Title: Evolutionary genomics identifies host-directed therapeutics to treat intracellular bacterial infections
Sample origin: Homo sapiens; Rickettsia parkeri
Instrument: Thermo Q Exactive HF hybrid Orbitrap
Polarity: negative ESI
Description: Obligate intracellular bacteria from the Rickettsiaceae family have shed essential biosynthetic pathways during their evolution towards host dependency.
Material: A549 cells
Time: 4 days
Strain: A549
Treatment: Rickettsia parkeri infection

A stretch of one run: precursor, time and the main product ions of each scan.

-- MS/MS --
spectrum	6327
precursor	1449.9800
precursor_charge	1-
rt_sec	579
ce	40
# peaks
1449.9791 | 1000
281.2490 | 562
253.2169 | 261
152.9947 | 217
301.7888 | 97
857.4751 | 66
255.2305 | 61
200.9279 | 61
1222.3768 | 58
1361.4852 | 57
935.5522 | 49
116.0365 | 48

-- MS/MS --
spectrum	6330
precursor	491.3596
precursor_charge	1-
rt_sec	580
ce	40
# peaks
301.7951 | 1000
63.0794 | 661
139.5900 | 629
156.2319 | 603
78.5943 | 597
86.2848 | 564

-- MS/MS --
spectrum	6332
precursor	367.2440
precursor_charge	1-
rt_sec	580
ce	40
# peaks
301.7987 | 1000
266.1322 | 525
137.0542 | 496

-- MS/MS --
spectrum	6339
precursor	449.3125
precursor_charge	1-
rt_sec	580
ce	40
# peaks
301.7934 | 1000
198.7980 | 529
271.1306 | 517
241.0643 | 455
62.8917 | 443
138.8861 | 426
61.9989 | 421
115.1469 | 406

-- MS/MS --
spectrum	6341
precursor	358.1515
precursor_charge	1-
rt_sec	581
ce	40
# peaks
59.0126 | 1000
184.0426 | 358
301.8110 | 344
301.7694 | 306
298.1297 | 240
288.0646 | 148
184.2072 | 129
228.0412 | 121

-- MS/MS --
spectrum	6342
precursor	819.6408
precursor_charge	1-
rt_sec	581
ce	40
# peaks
627.5214 | 1000
759.6190 | 532
301.7886 | 194
519.2684 | 164
265.1753 | 149
151.9187 | 148
152.8869 | 138
64.9917 | 129

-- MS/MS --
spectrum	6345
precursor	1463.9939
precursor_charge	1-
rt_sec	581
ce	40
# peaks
1463.9941 | 1000
281.2484 | 632
152.9946 | 221
267.2329 | 200
301.8057 | 114
253.2172 | 70
254.9444 | 58
857.4738 | 49
843.4584 | 37
301.7626 | 36
295.2643 | 33
214.9511 | 24
417.2400 | 20
452.9636 | 20

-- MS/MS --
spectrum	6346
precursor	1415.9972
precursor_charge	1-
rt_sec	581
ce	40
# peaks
1415.9962 | 1000
281.2488 | 987
152.9951 | 593
255.2340 | 330
253.2188 | 236
241.2191 | 209
267.2339 | 191
301.7693 | 160
673.4855 | 137
269.2500 | 134
301.8091 | 129
699.4964 | 123
417.2421 | 117
659.4669 | 117

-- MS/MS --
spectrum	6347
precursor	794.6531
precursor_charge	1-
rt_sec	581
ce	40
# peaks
61.9870 | 1000
301.7910 | 233
59.0127 | 149
218.9792 | 111
198.1284 | 106
134.9541 | 100
181.0213 | 99

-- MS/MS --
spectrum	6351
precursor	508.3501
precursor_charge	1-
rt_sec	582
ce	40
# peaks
61.9872 | 1000
301.8027 | 505
152.9556 | 262
426.4825 | 254
301.7682 | 253
59.0128 | 251
178.1079 | 236
142.0490 | 231
184.0439 | 230

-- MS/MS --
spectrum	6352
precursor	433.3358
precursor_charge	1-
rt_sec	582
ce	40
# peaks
59.0126 | 1000
144.0211 | 163
101.0548 | 131
137.0210 | 129
264.8453 | 126
395.4528 | 124
209.7588 | 119

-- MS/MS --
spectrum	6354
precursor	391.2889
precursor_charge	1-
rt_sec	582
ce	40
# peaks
59.0125 | 1000

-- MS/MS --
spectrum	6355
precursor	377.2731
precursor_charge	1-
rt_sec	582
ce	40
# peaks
301.8063 | 1000
301.7640 | 277
135.9554 | 138
129.9226 | 137

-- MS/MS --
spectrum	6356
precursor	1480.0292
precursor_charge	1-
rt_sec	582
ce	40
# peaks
1480.0195 | 1000
281.2486 | 995
152.9948 | 546
723.4982 | 324
699.5012 | 312
305.2483 | 269
301.7959 | 259
417.2415 | 132
435.2505 | 69
755.5270 | 45
441.2398 | 39
279.2303 | 38
835.4898 | 38
825.1027 | 33

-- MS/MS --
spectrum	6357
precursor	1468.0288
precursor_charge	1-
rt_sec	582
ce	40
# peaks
281.2484 | 1000
152.9946 | 809
282.2536 | 359
279.2349 | 358
417.2403 | 199
267.2337 | 170
699.4979 | 154
714.5091 | 133
295.2621 | 133
595.1621 | 125
709.2347 | 125
772.5143 | 125
435.2544 | 117
121.9180 | 111

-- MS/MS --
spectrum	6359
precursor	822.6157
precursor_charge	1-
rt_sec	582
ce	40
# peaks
61.9871 | 1000
301.7857 | 61

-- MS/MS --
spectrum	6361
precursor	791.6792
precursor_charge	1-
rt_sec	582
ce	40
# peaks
59.0125 | 1000
301.8104 | 407
301.7668 | 217
61.9872 | 94
161.0060 | 86
121.8720 | 80
486.9172 | 73

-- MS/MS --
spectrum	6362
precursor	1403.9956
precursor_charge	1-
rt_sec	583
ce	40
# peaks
255.2329 | 1000
1403.9912 | 916
673.4820 | 606
152.9949 | 550
281.2483 | 421
391.2265 | 156
301.7882 | 65
809.4807 | 54
155.9981 | 48
96.9681 | 45
417.2408 | 42
729.5143 | 37
409.2349 | 37
257.3026 | 31

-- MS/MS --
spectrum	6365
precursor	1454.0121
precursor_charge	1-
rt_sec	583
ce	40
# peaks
281.2484 | 1000
1454.0110 | 953
152.9950 | 513
279.2340 | 365
699.4973 | 269
697.4852 | 243
417.2408 | 116
301.7899 | 83
281.2836 | 65
255.2336 | 63
415.2241 | 62
282.2530 | 60
253.2181 | 54
753.5020 | 51

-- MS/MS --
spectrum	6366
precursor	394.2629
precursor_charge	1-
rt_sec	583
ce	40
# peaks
61.9871 | 1000
301.7742 | 281
301.8136 | 260
310.8228 | 136
303.1349 | 123
59.0127 | 120
146.8904 | 118
110.1324 | 109

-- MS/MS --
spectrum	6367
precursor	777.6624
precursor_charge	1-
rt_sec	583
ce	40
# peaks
627.5202 | 1000
717.5718 | 733
278.2424 | 710
301.7970 | 698
676.2869 | 593
184.2161 | 590
585.0670 | 575
289.0997 | 562
628.4986 | 553

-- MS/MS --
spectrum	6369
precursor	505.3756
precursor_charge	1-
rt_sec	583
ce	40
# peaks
59.0125 | 1000
445.3531 | 112
331.2691 | 34
301.8018 | 34

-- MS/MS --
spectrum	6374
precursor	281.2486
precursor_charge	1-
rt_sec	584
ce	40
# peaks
281.2486 | 1000
70.3104 | 11

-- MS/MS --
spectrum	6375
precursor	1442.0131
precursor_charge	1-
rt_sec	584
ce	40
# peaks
281.2486 | 1000
1442.0085 | 955
152.9949 | 527
267.2329 | 385
685.4832 | 300
699.4968 | 297
417.2415 | 154
253.2183 | 122
295.2645 | 75
403.2250 | 74
713.5111 | 51
671.4706 | 51
435.2521 | 47
255.2320 | 47

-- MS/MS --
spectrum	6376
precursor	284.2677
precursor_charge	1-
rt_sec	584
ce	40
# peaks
284.2677 | 1000
96.6881 | 41
76.6344 | 36
77.9552 | 35
61.1303 | 35
81.6667 | 35
55.6086 | 34
56.0911 | 32

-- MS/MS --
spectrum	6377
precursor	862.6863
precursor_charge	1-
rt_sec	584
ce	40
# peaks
862.6887 | 1000
219.0659 | 608
301.7986 | 328
567.9039 | 301
233.0853 | 265
628.9653 | 263

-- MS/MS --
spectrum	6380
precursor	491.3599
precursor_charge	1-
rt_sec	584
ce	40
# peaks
301.8068 | 1000
301.7646 | 340
165.9566 | 163
281.7415 | 155
185.0370 | 141

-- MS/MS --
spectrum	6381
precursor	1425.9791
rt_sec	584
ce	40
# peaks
1425.9763 | 1000
255.2330 | 720
281.2486 | 373
152.9950 | 230
301.7784 | 122
831.4565 | 100
254.9443 | 43
255.2635 | 36
391.2293 | 32
301.8202 | 28
310.9678 | 26
214.9520 | 24
255.1873 | 24
253.2172 | 24

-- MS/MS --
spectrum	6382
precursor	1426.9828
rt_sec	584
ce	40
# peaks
1426.9800 | 1000
255.2327 | 598
281.2488 | 312
152.9949 | 255
256.2366 | 145
282.2532 | 86
832.4550 | 57
254.9436 | 46
831.4683 | 38
301.7761 | 21
391.2252 | 20
134.9844 | 18
214.9510 | 18

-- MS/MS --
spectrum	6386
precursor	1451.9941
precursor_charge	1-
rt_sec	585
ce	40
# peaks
1451.9944 | 1000
281.2486 | 659
255.2330 | 290
152.9947 | 241
831.4516 | 46
254.9438 | 45
253.2171 | 43
214.9520 | 29
857.4673 | 25
310.9698 | 23
301.7866 | 23
328.1031 | 22

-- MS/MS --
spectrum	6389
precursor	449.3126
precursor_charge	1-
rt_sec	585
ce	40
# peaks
301.8062 | 1000
301.7740 | 963
171.9965 | 883
78.7930 | 808
79.7230 | 792

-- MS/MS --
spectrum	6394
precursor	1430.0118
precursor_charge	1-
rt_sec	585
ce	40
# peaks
281.2484 | 1000
1430.0106 | 888
152.9948 | 528
255.2328 | 498
673.4822 | 309
699.4976 | 303
417.2411 | 128
391.2257 | 89
253.2171 | 71
283.2642 | 50
435.2544 | 35
809.4792 | 34
671.4661 | 33

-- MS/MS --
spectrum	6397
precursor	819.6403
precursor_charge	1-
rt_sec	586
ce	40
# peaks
627.5208 | 1000
759.6147 | 417
301.7956 | 136
217.1231 | 126
615.4410 | 125
83.1136 | 121
58.0693 | 118
63.0356 | 116
140.0263 | 113

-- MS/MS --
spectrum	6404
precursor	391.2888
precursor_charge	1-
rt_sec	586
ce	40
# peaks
59.0125 | 1000

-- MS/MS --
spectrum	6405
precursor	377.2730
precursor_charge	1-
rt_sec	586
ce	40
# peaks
301.7833 | 1000
216.0956 | 568
59.8908 | 526
193.8784 | 449
166.0195 | 421

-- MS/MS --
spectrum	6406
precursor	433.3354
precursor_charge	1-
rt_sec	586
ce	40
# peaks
59.0126 | 1000
301.7966 | 666
304.1392 | 137
427.6707 | 135
377.2573 | 108

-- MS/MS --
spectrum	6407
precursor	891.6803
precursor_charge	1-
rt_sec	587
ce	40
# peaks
699.5617 | 1000
741.6134 | 625
831.6707 | 566
563.6682 | 366
301.7949 | 362
740.8372 | 351
368.0783 | 348
498.8169 | 345
226.8113 | 292
128.9842 | 286

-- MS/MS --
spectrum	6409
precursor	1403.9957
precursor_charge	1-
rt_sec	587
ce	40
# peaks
255.2328 | 1000
1403.9943 | 703
673.4821 | 545
152.9948 | 444
281.2485 | 424
391.2256 | 158
96.9683 | 51
417.2413 | 51
409.2356 | 48
729.5073 | 48
809.4746 | 45

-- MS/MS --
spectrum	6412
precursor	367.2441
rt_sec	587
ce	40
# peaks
301.8079 | 1000
304.8367 | 907
197.7643 | 882

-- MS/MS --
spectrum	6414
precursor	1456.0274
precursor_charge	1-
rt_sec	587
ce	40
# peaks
281.2485 | 1000
1456.0267 | 719
699.4978 | 458
152.9948 | 342
417.2413 | 171
435.2514 | 43
835.4918 | 38
755.5258 | 35

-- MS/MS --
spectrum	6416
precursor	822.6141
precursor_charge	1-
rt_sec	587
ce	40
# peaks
61.9870 | 1000
301.7660 | 90
301.8032 | 88
148.1730 | 43
239.1034 | 42
73.8802 | 42

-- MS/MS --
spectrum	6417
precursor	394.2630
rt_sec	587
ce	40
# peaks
61.9872 | 1000
301.7765 | 306
179.7156 | 272
282.5792 | 271
101.2501 | 268
106.3290 | 241
81.6016 | 232
58.8182 | 223
50.0722 | 221
50.6417 | 221
58.4889 | 219

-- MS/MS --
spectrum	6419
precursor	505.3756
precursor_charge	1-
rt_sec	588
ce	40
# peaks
59.0125 | 1000
445.3545 | 66

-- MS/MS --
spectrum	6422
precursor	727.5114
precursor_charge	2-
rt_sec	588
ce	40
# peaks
281.2486 | 1000
417.2404 | 140
152.9953 | 115
595.3892 | 62
282.2521 | 51
301.7789 | 46
1173.7639 | 43
462.2914 | 35
727.5140 | 31
1388.1570 | 30

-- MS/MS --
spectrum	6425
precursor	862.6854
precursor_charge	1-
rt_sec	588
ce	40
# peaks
862.6809 | 1000
219.0658 | 629
847.6580 | 469
301.7834 | 445
133.9830 | 307
274.0790 | 288

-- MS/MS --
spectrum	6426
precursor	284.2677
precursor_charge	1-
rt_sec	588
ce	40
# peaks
284.2674 | 1000
211.9736 | 49
210.0719 | 47
239.1987 | 46

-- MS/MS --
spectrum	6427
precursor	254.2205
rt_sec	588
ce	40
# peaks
254.2201 | 1000
74.1056 | 75
60.0891 | 64

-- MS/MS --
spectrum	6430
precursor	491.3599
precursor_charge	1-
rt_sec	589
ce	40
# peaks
301.7840 | 1000
53.7575 | 134
251.4819 | 133
161.9073 | 123
77.6877 | 112
197.0497 | 111
90.2658 | 110

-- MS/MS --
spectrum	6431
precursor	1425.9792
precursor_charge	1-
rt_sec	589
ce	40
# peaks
1425.9791 | 1000
255.2331 | 889
281.2485 | 381
152.9948 | 313
831.4645 | 135
214.9521 | 55
391.2241 | 45
254.9441 | 34
301.8000 | 33
330.0518 | 27

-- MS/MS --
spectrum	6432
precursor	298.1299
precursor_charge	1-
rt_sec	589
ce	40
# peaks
184.0426 | 1000
60.9737 | 319
166.0318 | 99
178.0634 | 57
80.9222 | 54
86.0232 | 51
152.0221 | 50

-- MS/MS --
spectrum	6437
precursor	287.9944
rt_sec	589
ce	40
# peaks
59.0125 | 1000
227.9722 | 85
93.0696 | 57
70.9682 | 53

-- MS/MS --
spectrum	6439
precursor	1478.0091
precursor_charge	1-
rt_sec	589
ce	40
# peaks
1478.0078 | 1000
281.2485 | 983
152.9949 | 233
857.4727 | 91
254.9436 | 43

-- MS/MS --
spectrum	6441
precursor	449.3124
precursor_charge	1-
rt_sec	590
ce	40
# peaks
301.8070 | 1000
94.8953 | 992
232.8729 | 855
275.2855 | 758

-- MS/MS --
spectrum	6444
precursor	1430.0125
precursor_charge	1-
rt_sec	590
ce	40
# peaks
281.2486 | 1000
1430.0111 | 968
152.9948 | 522
255.2329 | 430
673.4814 | 308
699.4980 | 299
417.2410 | 149
253.2174 | 91
391.2251 | 76
283.2644 | 75
671.4637 | 58
701.5091 | 53
435.2502 | 37
809.4813 | 32

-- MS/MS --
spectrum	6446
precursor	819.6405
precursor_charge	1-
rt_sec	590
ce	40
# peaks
627.5203 | 1000
301.7778 | 290
759.6268 | 277
719.5852 | 167
758.5907 | 155
211.1887 | 136
301.8131 | 133
75.9930 | 127
120.9775 | 124
240.7467 | 121

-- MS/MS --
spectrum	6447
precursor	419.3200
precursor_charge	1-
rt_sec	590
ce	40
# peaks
59.0127 | 1000
190.2317 | 422
210.8588 | 367
51.9801 | 347

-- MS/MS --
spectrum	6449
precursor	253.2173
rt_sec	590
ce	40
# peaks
253.2172 | 1000
130.9507 | 11

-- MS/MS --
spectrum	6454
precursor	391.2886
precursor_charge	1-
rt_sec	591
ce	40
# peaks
59.0126 | 1000

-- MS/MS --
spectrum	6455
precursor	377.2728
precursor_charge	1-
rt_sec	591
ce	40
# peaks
301.7936 | 1000
82.9760 | 468
303.0035 | 462
128.8972 | 441
113.0231 | 438
147.8676 | 427
287.9322 | 423

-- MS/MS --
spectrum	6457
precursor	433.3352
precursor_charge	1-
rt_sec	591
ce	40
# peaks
59.0125 | 1000
301.7899 | 262
114.3975 | 138
63.1172 | 130
213.3413 | 129
53.3263 | 128
50.9097 | 121

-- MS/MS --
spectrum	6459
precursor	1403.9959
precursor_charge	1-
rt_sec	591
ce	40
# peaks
255.2330 | 1000
1403.9935 | 775
673.4827 | 521
281.2486 | 464
152.9949 | 452
391.2262 | 154
96.9681 | 53
417.2420 | 45
283.2633 | 44
729.5018 | 43
809.4761 | 41
409.2361 | 39
301.7790 | 38
673.3510 | 31

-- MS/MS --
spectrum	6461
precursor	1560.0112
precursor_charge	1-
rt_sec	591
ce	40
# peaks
1478.0131 | 1000
281.2487 | 888
152.9950 | 234
301.8003 | 187
1478.4346 | 57
857.4680 | 45
164.2216 | 45
476.2726 | 40
368.0824 | 39
1356.1503 | 38
424.4113 | 35
323.8621 | 33

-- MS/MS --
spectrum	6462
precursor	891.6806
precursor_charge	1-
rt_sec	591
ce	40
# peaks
699.5582 | 1000
831.6622 | 650
741.6092 | 520
369.4070 | 295
301.8127 | 289
66.0210 | 282
751.0938 | 278
167.9033 | 275
649.3475 | 266
208.2374 | 262

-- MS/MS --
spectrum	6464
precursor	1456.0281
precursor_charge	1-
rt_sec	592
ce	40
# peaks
281.2485 | 1000
1456.0259 | 577
699.4975 | 384
152.9948 | 330
417.2410 | 137
835.4911 | 37
435.2516 | 35
755.5243 | 31

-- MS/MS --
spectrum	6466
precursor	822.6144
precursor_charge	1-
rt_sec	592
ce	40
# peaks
61.9871 | 1000
301.7876 | 55
318.6701 | 32

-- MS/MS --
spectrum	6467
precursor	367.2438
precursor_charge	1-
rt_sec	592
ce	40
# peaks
198.1973 | 1000
301.7725 | 934
60.9558 | 899
239.2737 | 888
196.0210 | 842

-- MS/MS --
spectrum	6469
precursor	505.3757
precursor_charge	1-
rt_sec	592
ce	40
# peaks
59.0125 | 1000
445.3535 | 58
301.7979 | 39

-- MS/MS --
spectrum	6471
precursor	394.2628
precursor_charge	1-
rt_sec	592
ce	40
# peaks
61.9868 | 1000
59.0127 | 277
301.7986 | 229
188.9289 | 201
105.1272 | 191

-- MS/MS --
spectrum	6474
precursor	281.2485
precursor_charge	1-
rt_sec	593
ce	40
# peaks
281.2482 | 1000
281.1740 | 7

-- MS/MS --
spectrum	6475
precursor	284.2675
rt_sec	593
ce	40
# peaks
284.2678 | 1000
65.8206 | 52
93.3391 | 49
87.8223 | 48
57.3568 | 46
53.7660 | 46
107.2097 | 43
120.5784 | 42

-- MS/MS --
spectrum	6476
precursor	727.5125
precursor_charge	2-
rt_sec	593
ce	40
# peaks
281.2485 | 1000
282.2516 | 242
417.2416 | 133
152.9950 | 116
301.7978 | 62
418.2466 | 38
1174.7717 | 37
595.3743 | 36
441.6936 | 36
814.7866 | 35
1153.0597 | 32
381.2374 | 31
1244.6807 | 30

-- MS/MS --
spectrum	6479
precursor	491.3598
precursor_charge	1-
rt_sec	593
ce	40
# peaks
301.8088 | 1000
390.8195 | 655
229.9897 | 622
198.8871 | 613
413.9071 | 610

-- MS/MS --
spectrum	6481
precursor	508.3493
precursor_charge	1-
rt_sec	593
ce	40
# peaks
61.9871 | 1000
301.7751 | 987
59.0127 | 590
144.9477 | 410
347.0767 | 333
144.0063 | 332
186.9453 | 320

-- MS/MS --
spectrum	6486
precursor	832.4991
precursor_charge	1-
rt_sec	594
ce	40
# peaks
507.5146 | 1000
301.7920 | 841
518.4456 | 327
99.8864 | 287

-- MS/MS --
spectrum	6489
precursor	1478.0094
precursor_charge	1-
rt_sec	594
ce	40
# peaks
1478.0073 | 1000
281.2485 | 860
152.9947 | 215
857.4736 | 107
301.8086 | 49
254.9445 | 44
417.2398 | 26
134.9843 | 26

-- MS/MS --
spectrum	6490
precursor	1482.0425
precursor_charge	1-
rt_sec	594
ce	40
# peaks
281.2487 | 1000
1482.0383 | 958
152.9950 | 458
307.2648 | 275
699.4942 | 226
725.5111 | 195
417.2400 | 112
279.2336 | 96
309.2803 | 91
282.2520 | 83
727.5288 | 57
781.5374 | 41
301.8091 | 35
407.8727 | 33

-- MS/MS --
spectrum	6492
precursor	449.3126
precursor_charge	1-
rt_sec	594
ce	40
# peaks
301.7927 | 1000
301.9140 | 640
60.3092 | 600
74.1495 | 546

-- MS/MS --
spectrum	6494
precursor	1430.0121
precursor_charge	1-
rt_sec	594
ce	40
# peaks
1430.0118 | 1000
281.2487 | 988
152.9947 | 537
255.2332 | 436
699.4968 | 309
673.4805 | 291
417.2392 | 147
253.2176 | 124
283.2642 | 100
391.2254 | 79
701.5144 | 73
671.4683 | 59
301.7988 | 43
809.4811 | 37

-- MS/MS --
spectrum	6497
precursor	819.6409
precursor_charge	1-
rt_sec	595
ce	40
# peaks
627.5208 | 1000
759.6174 | 504
301.7758 | 186
301.8092 | 159
301.2117 | 139
71.0342 | 126

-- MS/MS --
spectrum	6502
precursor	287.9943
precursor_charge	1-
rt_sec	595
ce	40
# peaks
59.0125 | 1000
227.9729 | 100
203.9727 | 68
215.0917 | 49
207.0403 | 49
233.9171 | 47
116.9271 | 46
137.1820 | 44
116.9149 | 43
74.0695 | 41

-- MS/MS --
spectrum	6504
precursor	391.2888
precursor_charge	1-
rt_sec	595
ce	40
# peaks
59.0125 | 1000

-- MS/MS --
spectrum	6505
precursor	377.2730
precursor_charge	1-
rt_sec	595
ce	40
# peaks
301.7988 | 1000
93.2206 | 539
291.7890 | 529
67.2714 | 495
120.8218 | 492
78.8469 | 471
54.1850 | 465

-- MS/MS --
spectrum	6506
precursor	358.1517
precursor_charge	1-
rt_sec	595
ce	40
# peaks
59.0126 | 1000
184.0433 | 460
298.1287 | 325
301.8100 | 302
142.9548 | 174
190.1554 | 151
145.9720 | 148
50.9327 | 141
51.0543 | 132

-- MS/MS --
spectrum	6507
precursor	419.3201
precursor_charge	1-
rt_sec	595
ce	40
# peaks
59.0125 | 1000
301.7999 | 317
220.2609 | 313
283.0503 | 250
153.0821 | 248

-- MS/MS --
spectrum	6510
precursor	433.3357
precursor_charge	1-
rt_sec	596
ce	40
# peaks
59.0125 | 1000
301.7884 | 198
96.1066 | 146
102.0613 | 143
69.9035 | 122
66.0812 | 114

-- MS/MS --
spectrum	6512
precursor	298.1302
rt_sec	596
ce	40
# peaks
184.0427 | 1000
60.9737 | 406
166.0317 | 211
183.0102 | 83
165.8034 | 64

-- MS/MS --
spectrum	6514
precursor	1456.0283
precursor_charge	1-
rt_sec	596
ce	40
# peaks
281.2485 | 1000
1456.0265 | 792
699.4979 | 539
152.9948 | 326
417.2411 | 191
835.4912 | 53
435.2514 | 47
755.5197 | 38

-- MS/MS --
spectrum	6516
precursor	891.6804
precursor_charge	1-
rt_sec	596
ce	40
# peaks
301.8008 | 1000
699.5613 | 777
831.6641 | 762
741.6038 | 728
742.1234 | 427
824.1630 | 424
377.2635 | 374
313.3855 | 346
229.1321 | 345
415.1042 | 320
79.0602 | 299

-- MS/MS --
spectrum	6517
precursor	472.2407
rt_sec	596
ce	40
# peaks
61.9871 | 1000
91.1978 | 120
347.4873 | 115
164.5704 | 103
116.4820 | 100
200.2683 | 99
296.6850 | 99

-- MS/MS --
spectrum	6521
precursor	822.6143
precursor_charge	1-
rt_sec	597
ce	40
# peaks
61.9871 | 1000
301.8040 | 68
148.1100 | 40
301.7695 | 39
334.9092 | 37
104.9285 | 33

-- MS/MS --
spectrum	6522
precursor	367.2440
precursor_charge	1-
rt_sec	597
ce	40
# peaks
301.7980 | 1000
171.9671 | 896
62.9921 | 886
59.0128 | 872
357.6848 | 800
284.8474 | 735
103.8716 | 671
